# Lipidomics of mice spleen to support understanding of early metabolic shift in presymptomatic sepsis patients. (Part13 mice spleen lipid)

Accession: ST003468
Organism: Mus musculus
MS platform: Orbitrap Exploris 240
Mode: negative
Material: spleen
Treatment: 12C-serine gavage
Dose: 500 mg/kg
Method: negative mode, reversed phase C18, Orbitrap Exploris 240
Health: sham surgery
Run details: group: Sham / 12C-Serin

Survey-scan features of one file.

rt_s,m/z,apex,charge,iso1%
397,797.165,8.2e6,-,-
397,593.073,4.7e6,-,-
397,593.060,4.2e6,-,-
397,804.105,2.3e6,-,-
397,803.104,2.8e6,-,-
400,546.189,4.9e6,1,34
400,206.973,4.9e6,1,6
404,939.161,5.5e6,1,87
406,747.565,7.9e6,1,44
406,817.158,4.3e6,1,80
409,850.560,3.5e6,1,50
411,1007.148,3.3e6,1,88
414,750.529,2.3e6,1,43
423,834.529,5.3e6,1,53
429,898.087,3.7e6,1,64
429,896.089,3.2e6,1,76
430,776.544,4.6e6,1,48
430,906.118,3.1e6,1,71
431,887.193,9.6e6,1,71
432,817.158,2.3e6,1,78
436,885.549,1.9e7,1,53
440,826.560,2.1e7,1,50
440,762.508,4.9e6,1,46
442,206.973,4.5e6,1,5
450,933.106,9.5e6,1,84
450,922.077,8.2e6,1,88
451,869.165,1.5e7,1,81
451,903.152,1.2e7,1,85
452,743.139,2.0e8,1,69
452,833.189,1.7e7,1,77
452,947.181,1.0e7,1,80
452,896.186,6.5e6,1,80
452,852.575,6.2e6,1,55
452,815.178,4.8e6,1,72
452,789.144,1.2e7,1,64
452,932.105,1.2e7,-,-
452,810.528,8.0e6,1,50
452,202.079,4.8e6,1,10
452,788.523,2.9e6,1,56
453,727.108,4.0e6,1,68
454,817.155,6.6e6,1,81
456,803.196,8.0e6,1,75
458,802.560,2.2e7,1,47
459,667.141,7.2e7,1,65
459,593.122,2.7e6,1,57
459,595.101,1.9e7,1,55
459,713.146,5.2e6,1,63
461,873.159,1.2e7,1,73
461,902.113,9.3e6,1,69
461,793.168,5.9e6,1,74
461,892.084,8.6e6,1,73
461,882.055,2.5e6,1,78
462,884.053,3.1e6,1,62
469,843.167,4.3e6,1,67
470,786.529,2.6e6,1,48
471,743.139,1.4e7,1,71
471,869.165,4.0e6,1,78
471,567.088,2.9e6,1,51
472,833.189,4.5e6,1,80
472,893.155,3.4e6,1,82
472,947.181,4.0e6,1,80
472,879.194,3.1e6,1,76
473,738.508,8.2e6,1,47
473,828.576,4.3e6,1,48
476,1042.120,4.0e6,1,64
477,1040.122,3.4e6,1,96
478,1021.196,9.7e6,1,90
480,1032.091,4.0e6,1,72
481,969.224,4.1e6,-,-
481,1030.093,3.3e6,-,-
481,389.093,2.6e6,1,25
481,954.129,2.6e6,1,75
482,977.230,4.3e6,1,83
482,225.025,4.0e6,-,-
482,223.028,4.1e7,-,-
482,297.047,1.2e7,-,-
483,951.234,3.1e8,1,88
483,313.078,1.2e8,1,22
483,239.060,7.8e7,-,-
483,941.206,1.4e7,1,85
483,387.097,1.4e7,1,31
483,240.059,1.0e7,1,9
483,241.056,7.7e6,-,-
483,224.027,5.4e6,1,9
483,968.224,5.3e6,-,-
483,970.223,3.9e6,1,57
483,953.130,3.4e6,-,-
483,298.047,2.5e6,-,-
483,461.116,8.1e6,1,37
484,1031.093,2.7e6,-,-
484,579.070,2.6e6,1,60
485,507.121,3.1e6,-,-
485,202.079,6.6e6,-,-
486,764.522,5.6e6,-,-
488,815.178,8.1e6,1,74
488,765.525,2.9e6,-,-
489,743.139,2.8e8,1,71
489,833.189,3.0e7,1,82
489,789.144,2.2e7,1,73
489,797.603,6.3e6,1,45
